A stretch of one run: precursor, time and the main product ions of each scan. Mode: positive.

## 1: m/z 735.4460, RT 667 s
small: [82.9442,163.1181,181.0892,197.0760,199.0620,209.0253,219.0047,248.9810,249.0175,329.1474,333.3553,416.7377,501.2814,523.1921,523.3170,525.2844,536.0955,615.9796,665.5604,712.2421]
large: [83.0237,735.4385]

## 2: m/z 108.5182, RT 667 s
small: [85.0068,105.0157]
large: [87.0048,88.0041,97.0088,98.0146,106.0159,107.0171]

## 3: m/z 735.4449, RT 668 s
small: [125.0296,133.0174,135.1163,172.0816,218.0217,223.9659,268.9416,276.1566,337.2379,348.8246,428.7598,477.8854,498.8360,613.5652,669.1599,680.1904]
large: [184.0742,219.1763,223.8616,286.9536,469.2426,735.4491]

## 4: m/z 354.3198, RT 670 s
small: [95.0173,101.0428,115.9620,117.0724,133.9747,140.0773,171.1603,197.0786,225.1158,240.1069,279.1649,315.2759,333.3115,349.3151,351.8444]
large: [77.0057,147.0860,295.2843,313.2870,331.3026,332.3049,354.3219]

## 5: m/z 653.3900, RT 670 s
small: [111.0802,140.0725,239.0968,389.0554,447.7366,486.9891,494.7789,605.9111]
large: [153.0043,197.2238,211.0578,255.8997,257.1462,267.1216,290.1322,322.2155,373.1631,398.7757,406.8268,421.0428,650.3610,653.3840]

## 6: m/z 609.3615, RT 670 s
small: [125.0911,138.0538,165.1304,171.9998,220.0411,225.0745,234.0848,235.8421,249.7896,253.1385,272.8964,350.1679,356.0896,409.7223,423.2584,494.8698,532.4031,550.2352]
large: [355.0612,371.1145,452.1505,609.3641]

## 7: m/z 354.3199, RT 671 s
small: [89.0443,95.0161,113.0827,117.0766,125.1299,137.1341,149.1024,155.1608,163.1147,256.0845,309.9893,310.9053,314.3000,320.2436]
large: [77.0058,97.1021,131.0931,147.0799,313.2879,331.3066,332.3026,354.3180]

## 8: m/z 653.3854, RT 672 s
small: [123.0437,140.9455,149.0179,199.1499,249.0804,262.8168,268.0320,311.9085,375.2555,393.2744,405.2657,497.1758,528.6218,569.7673,609.2775,651.6568]
large: [121.1030,125.0383,357.1746,395.3126,483.2230,653.3844]

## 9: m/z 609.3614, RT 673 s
small: [115.0778,139.0369,156.9372,217.9364,239.0940,243.0765,264.2671,277.1419,307.7851,371.1230,407.0795,425.7379,430.1388,450.7503,478.3220,541.1857,546.1981,552.6844,581.6219,606.8995,607.2854]
large: [609.3621]

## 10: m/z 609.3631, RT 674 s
small: [80.9483,83.0861,117.0715,118.0902,137.0594,142.9824,148.9549,149.0439,154.9651,163.1148,193.0865,199.0555,204.0441,204.9908,215.0400,271.1530,300.0680,340.9183,381.2286,463.0788]
large: [355.0658,609.3556]

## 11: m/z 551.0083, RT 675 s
large: [115.9650,153.0012,248.8361,248.9121,256.9648,263.9066,350.8182,403.7569,480.9902,481.4846,495.9842,506.5065,527.9916,528.4969,528.9923,536.9988,537.5026,537.9916,538.4916,539.5037,540.5226,543.9338]

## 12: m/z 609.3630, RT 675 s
small: [132.9909,156.0142,171.0308,183.0627,219.0179,243.0870,246.9901,281.3178,285.0090,285.9635,289.2232,290.8962,307.1279,307.1989,308.8647,373.0824,392.8682,506.3547,507.3854,562.3519,605.9615]
large: [609.3638]

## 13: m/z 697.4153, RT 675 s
small: [191.8889,192.9622,211.0120,250.9612,284.8071,305.9698,375.0642,448.7726,451.2065,457.8585,463.2278,502.9471,557.1154,624.5417,695.3946]
large: [184.0834,410.8740,456.1778,527.7524,534.5793,619.6342,697.4115]

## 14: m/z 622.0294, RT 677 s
small: [186.9659,204.9815,225.9329,227.9279,229.9209,232.9242,245.9385,267.9462,269.9358,274.9332,292.9231,309.9518,336.9519,393.9646,413.9768,415.9734,455.9956,478.0001,540.0078,540.9987,558.0209]
large: [622.0305]

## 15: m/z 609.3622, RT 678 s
small: [147.0669,149.0457,184.0736,199.0245,211.8747,231.0157,248.8419,286.0118,301.1849,321.1654,325.9812,329.0360,357.0733,359.0331,373.1907,387.7231,437.3026,507.3781,598.5587]
large: [355.0723,371.1122,609.3651]

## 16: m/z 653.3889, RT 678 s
small: [89.0604,123.0352,145.0171,194.8821,233.0823,369.0958,372.1306,378.2341,432.7339,581.2900,597.2909,597.5497,604.3766,632.5523,651.3066,651.3474]
large: [80.9500,184.0739,381.7487,483.2628,488.6977,653.3848]

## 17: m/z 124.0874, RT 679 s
small: [98.9606,101.9494,115.9649,116.9745]
large: [124.0887]

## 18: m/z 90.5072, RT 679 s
small: [75.9203,79.0184,83.9378,87.0067]
large: [79.9950,83.9963,86.9545,88.0039,89.0025]

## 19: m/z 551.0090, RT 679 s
small: [113.1331,184.9666,297.1651,323.1213,324.8484,383.9099,504.9755,528.9966,529.7062]
large: [95.0103,115.9650,135.9712,253.9087,259.9286,363.1870,471.9822,527.9885,528.1278,528.4836,528.9631,536.9999,537.4957]

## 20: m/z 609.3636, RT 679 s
small: [86.0887,102.0671,112.0846,125.0601,155.0252,174.9980,193.0868,196.0225,222.8873,244.1169,273.0359,281.0536,355.0720,360.0335,361.1918,476.9417,483.9702,521.3237,526.9761,540.7995]
large: [250.9750,609.3588]

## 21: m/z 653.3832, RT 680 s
small: [80.9508,125.0906,133.0872,136.9718,145.0155,219.9876,239.0928,247.0615,265.0357,266.0760,297.0420,315.1496,334.0029,360.7685,407.3007,446.2754]
large: [111.0816,155.0305,254.1458,446.3333,534.6147,653.3846]

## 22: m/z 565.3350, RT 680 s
small: [80.9487,106.0241,163.0723,166.0928,195.9990,208.9219,215.0189,227.0140,282.2752,284.1287,303.8605,340.7650,378.2820,390.8234,404.6987,501.9470,525.4203,526.4091,527.4031,563.3130]
large: [181.0551,565.3344]

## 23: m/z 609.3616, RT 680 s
small: [141.0912,166.0614,191.1583,197.0411,208.8221,214.0631,223.0653,225.0501,229.1051,243.0777,267.9982,293.9112,297.0846,299.0643,356.3213,371.1833,482.7741,529.4074,580.6694,607.2947]
large: [355.0714,609.3622]

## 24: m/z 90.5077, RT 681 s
large: [78.9996,88.0050,88.9995]

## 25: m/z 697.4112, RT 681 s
small: [129.0645,170.9938,185.0717,227.8910,251.1283,303.0536,353.2837,391.2104,433.7446,443.2242,642.6283,695.4706]
large: [167.0325,255.0045,298.8905,344.1467,510.7968,539.8986,578.5528,633.4887,648.6071,697.4121]

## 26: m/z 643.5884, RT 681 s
large: [83.0856,89.0612,102.0655,121.0648,123.0156,127.0738,137.0075,137.0934,155.0239,155.9988,171.0115,177.1109,197.1213,217.0735,267.1197,267.1762,391.3062,514.6648,580.6713,631.9290,641.9680,643.5819]

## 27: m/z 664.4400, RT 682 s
large: [121.0102,121.0654,138.9880,145.0791,147.0849,171.0147,189.1647,194.8683,196.8457,243.1568,365.0516,369.1553,385.2133,443.7254,475.6545,488.3200,546.5851,553.3372,598.1202,628.5516,632.5983,664.4361]

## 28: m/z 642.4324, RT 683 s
small: [119.0865,121.0138,122.0146,138.9886,153.0090,155.0174,213.0249,214.9876,251.1576,253.0293,264.7926,289.1325,316.7838,327.8911,341.4109,357.0070,363.1342,421.2484,621.5046,631.9086]
large: [137.0064,642.4229]

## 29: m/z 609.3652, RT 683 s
small: [115.0755,134.0916,196.0040,208.0635,221.1444,230.0531,237.1086,267.0031,285.0090,292.8913,299.0790,358.2726,359.0328,371.1102,372.1030,406.2943,449.7697,470.7823,506.3544,607.3389]
large: [223.0656,609.3697]

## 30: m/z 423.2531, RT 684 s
large: [124.9977,140.9880,142.9818,160.9899,161.9736,173.0148,182.9756,184.9851,200.0250,229.1086,233.0462,233.9002,341.2000,342.2061,355.8036,359.2197,379.8264,395.2297,397.2272,400.2374,402.2257,421.3113]

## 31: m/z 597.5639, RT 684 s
small: [83.0244,87.0448,95.0853,99.0655,101.0596,133.0531,163.0291,169.1837,177.1134,181.1550,197.2180,203.0230,213.0429,239.9762,254.8498,265.0869,287.8581,295.1529,316.9185,384.7329,386.6872]
large: [597.5648]

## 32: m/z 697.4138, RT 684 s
large: [82.9449,118.0782,121.0596,168.0386,170.9906,176.9989,206.0694,331.1332,359.1637,365.8727,377.8424,384.7383,394.7286,412.6894,491.4057,516.8628,526.1375,587.4279,591.0869,602.6024,620.3948,628.9803]

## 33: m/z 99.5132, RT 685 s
small: [76.9362,79.0003,79.9948,83.9974,93.0025]
large: [88.0044,89.0023,97.0099,98.0069]

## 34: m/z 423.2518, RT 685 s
large: [113.9995,115.9649,140.9966,167.0377,171.0011,173.0108,174.9890,177.0065,184.9899,210.8893,341.1970,342.2050,343.1989,359.2058,361.2125,377.2150,378.2249,379.2130,382.2293,395.2366,400.2354,402.2388]

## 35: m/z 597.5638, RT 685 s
small: [80.0548,80.9465,89.0672,116.9708,127.0955,133.0356,133.0848,174.1352,177.1135,209.1037,213.0032,243.1557,253.1022,271.1565,284.8147,315.2011,334.8233,345.2871,358.2630,509.6848,573.3137]
large: [597.5692]

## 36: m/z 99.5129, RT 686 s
small: [75.9352,83.9961,84.9442,84.9966,87.9055,93.9987,96.0119]
large: [78.9993,88.0054,89.0026,97.0098,98.0086]

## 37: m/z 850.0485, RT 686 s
small: [173.9926,184.0799,212.9170,227.9244,229.9212,232.9252,246.9187,248.9160,299.9317,319.9339,429.9549,451.9557,563.9631,655.9880,675.9828,676.9841,693.9930,695.9939,810.0025]
large: [808.0027,809.0078,850.0450]

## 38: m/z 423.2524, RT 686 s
large: [113.9988,116.9655,140.9873,142.9984,158.9942,167.0350,173.0110,174.9933,184.0732,185.0170,189.0056,195.0311,195.0681,199.0032,203.0257,215.0581,359.2143,361.2090,377.2176,379.2220,395.2353,400.2305]

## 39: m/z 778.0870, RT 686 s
small: [86.0983,124.9998,162.9130,164.9587,165.0799,175.9854,184.0753,186.0836,208.9245,210.9200,225.9324,243.9468,317.9445,409.9485,422.1379,449.9554,451.1200,579.9910,694.9885]
large: [561.9747,693.9915,736.0519]

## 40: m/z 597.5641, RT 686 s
small: [80.0564,80.9387,89.0605,99.0634,109.0663,109.1016,115.0577,117.0740,124.0836,133.0812,165.0542,179.0067,197.0758,256.9126,281.0079,339.2293,340.3644,345.2760,418.9224,565.3821,595.9157]
large: [597.5664]

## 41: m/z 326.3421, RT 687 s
small: [103.0780,111.0802,125.0176,126.9654,198.0862,202.8628,215.8906,220.8703,243.8972,248.8973,251.9100,256.2637,257.2469,263.8906,279.9149,284.9110,286.2843,303.2937]
large: [233.8994,261.8964,285.2802,326.3396]

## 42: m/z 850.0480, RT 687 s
small: [184.0711,225.9335,227.9239,236.9634,246.9201,248.9191,299.9311,317.9451,319.9344,339.9454,431.9501,451.9519,543.9645,563.9749,655.9730,675.9814,676.9900,695.9780,810.0169]
large: [808.0018,809.0046,850.0499]

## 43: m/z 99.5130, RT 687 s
small: [76.9320,79.0012,79.9957,83.0866,83.9986,87.0068,93.0012,97.0429,97.1188]
large: [88.0042,89.0028,97.0106,98.0091]

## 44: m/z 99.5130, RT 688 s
small: [78.9990,83.9966,87.0034,88.0448,88.0727,89.0021,97.1165,97.9532]
large: [88.0042,97.0104,98.0075]

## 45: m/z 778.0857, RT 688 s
small: [115.9704,131.0592,149.9510,180.9712,191.9129,277.9709,297.9353,315.9359,320.9079,383.9548,429.9391,449.9514,541.9529,561.9894,665.0057,737.0461,737.0884,778.0799]
large: [184.0755,693.9932,694.9946,736.0419]

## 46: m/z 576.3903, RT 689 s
small: [102.0707,111.1171,134.0980,177.1135,199.1236,203.8847,210.1165,244.1611,260.0544,298.8807,351.2009,367.1546,371.1639,434.3282,495.3896,501.5454,517.1072,573.2840,573.4106,573.8971]
large: [133.0857,576.3884]

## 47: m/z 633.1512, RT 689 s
small: [194.9577,210.8783,256.1357,262.2326,283.9730,287.9945,305.1645,341.3418,343.1473,347.9744,371.1602,372.1044,401.2875,445.3595,566.8018,576.7800]
large: [181.0901,223.0258,227.0390,294.9534,497.4477,633.1532]

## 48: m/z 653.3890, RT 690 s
small: [117.9586,127.1173,149.0456,149.0757,155.0190,211.2021,240.0956,260.0725,268.8110,284.9511,298.8938,348.7207,388.6739,391.2373,418.0311,420.2971,445.6980,455.3311,499.8932,591.9359]
large: [184.0714,653.3946]

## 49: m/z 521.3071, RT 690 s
small: [118.0860,186.9905,188.1023,190.9035,223.0721,235.1975,252.9876,282.9342,369.8537,375.7201,385.2646,389.7090,389.7604,390.7538,432.4294,438.7278,443.7411,455.7398,457.6942,496.4406,515.1145]
large: [521.3071]

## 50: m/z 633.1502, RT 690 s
small: [84.0447,123.0175,123.1189,209.0099,223.0622,225.0370,232.1329,267.9486,267.9993,284.0511,303.0664,357.0770,372.0962,373.0853,375.0988,417.7247,524.6586,528.7298,552.2823,559.8689,630.4897]
large: [633.1494]

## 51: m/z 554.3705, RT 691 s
small: [95.0106,98.1091,115.9635,133.0856,137.0594,153.1321,175.9904,239.1487,247.9402,253.1100,261.8766,279.0737,292.8084,296.8838,314.9987,527.8370,541.9647]
large: [119.9572,121.9579,481.0117,538.0024,554.3737]

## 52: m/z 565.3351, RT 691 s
small: [83.0245,90.0919,142.0862,163.0755,168.0345,177.1133,181.0917,183.9385,184.8753,199.0948,273.8641,382.7227,387.2627,408.2160,415.2475,423.3926,431.7526,496.3566,518.4396,525.9266,544.4404]
large: [565.3337]

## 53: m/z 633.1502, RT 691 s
small: [89.0619,133.9762,223.0722,224.0698,225.0487,226.0475,228.1702,272.9589,279.1276,301.0611,303.0748,357.0693,361.0321,372.1037,373.0958,423.8653,448.1120,459.4213,524.4256,589.5952,631.3938]
large: [633.1492]

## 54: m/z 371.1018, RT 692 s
small: [77.0056,85.0469,111.0668,113.0262,113.0819,117.0738,119.0122,150.0967,267.0068,268.9780,285.0133,300.0611,369.1901,369.2986]
large: [95.0159,99.0626,135.0861,303.0191,313.2926,331.3014,355.0702,356.0737]

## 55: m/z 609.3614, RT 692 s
small: [268.9777,268.9932,281.0523,287.0046,300.0686,422.7698]
large: [207.0349,223.0631,225.0436,266.9991,267.9934,285.0117,299.0633,341.0186,355.0685,356.0709,359.0277,371.1014,373.1029,429.0883,445.1204,609.3621]

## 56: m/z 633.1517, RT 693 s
small: [146.0219,147.0666,205.1079,223.0645,225.0616,227.0385,249.9843,269.0018,285.0278,301.0586,355.0728,356.0634,357.0646,358.0782,363.0168,372.1134,373.0973,374.0912,375.0948,385.2410,518.8909]
large: [633.1499]

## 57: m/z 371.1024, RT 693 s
small: [77.0046,95.0181,97.0468,149.0426,153.0968,207.0275,265.0245,270.9760,296.1292,349.3107,350.6660,357.0737,369.2670,371.0981]
large: [91.0572,113.0788,119.0547,285.0110,299.0606,331.3041,355.0702,356.0718]

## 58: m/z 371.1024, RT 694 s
small: [75.0275,86.0988,100.0671,119.0525,137.0557,149.0510,180.8732,196.7731,282.0536,299.0490,313.2903,332.3123,349.3211,351.8128]
large: [91.0595,95.0161,285.0115,286.0094,331.3036,355.0726,356.0718,357.0750]

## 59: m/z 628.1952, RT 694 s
small: [80.9482,137.0090,207.0366,226.0477,265.0286,282.0564,287.0092,357.0571,447.1125]
large: [223.0629,225.0426,266.9991,281.0548,285.0072,297.0786,299.0642,355.0697,356.0649,371.1045,372.1105,373.1015,374.0968]

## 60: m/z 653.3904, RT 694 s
small: [99.1203,123.0454,171.0137,186.0792,214.0137,216.0675,216.9541,231.0399,239.0978,245.0672,281.0503,348.7209,415.6759,447.1941,501.7996,535.7084,592.8524,634.0622,650.1326,650.4597]
large: [356.0682,653.3907]

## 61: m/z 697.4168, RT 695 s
small: [101.0609,155.0316,162.8995,185.0832,190.9011,237.0150,269.1484,291.1588,341.1956,407.2000,407.3108,409.7428,416.7071,422.4039,473.3037,505.6841,537.2394,579.8467,611.8806]
large: [184.0754,655.4808,697.4128]

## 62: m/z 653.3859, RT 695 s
small: [123.0433,149.0474,151.0407,189.0110,190.8898,207.1731,233.1224,235.0538,248.9886,415.2298,427.2731,441.7532,451.1957,476.6950,494.0145,551.1480,579.8093,595.5233,608.3865,637.6306,651.1159]
large: [653.3867]

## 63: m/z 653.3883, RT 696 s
small: [121.0283,132.9876,139.0392,173.9945,187.8696,191.9173,195.0070,199.0593,207.2183,227.0915,237.0408,264.2623,274.9386,293.1761,323.2516,337.1220,459.7698,489.2273,506.2001,595.3114,643.0635]
large: [653.3829]

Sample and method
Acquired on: maXis 4G
This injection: run type: blank
Title: Nobel twin study blood plasma
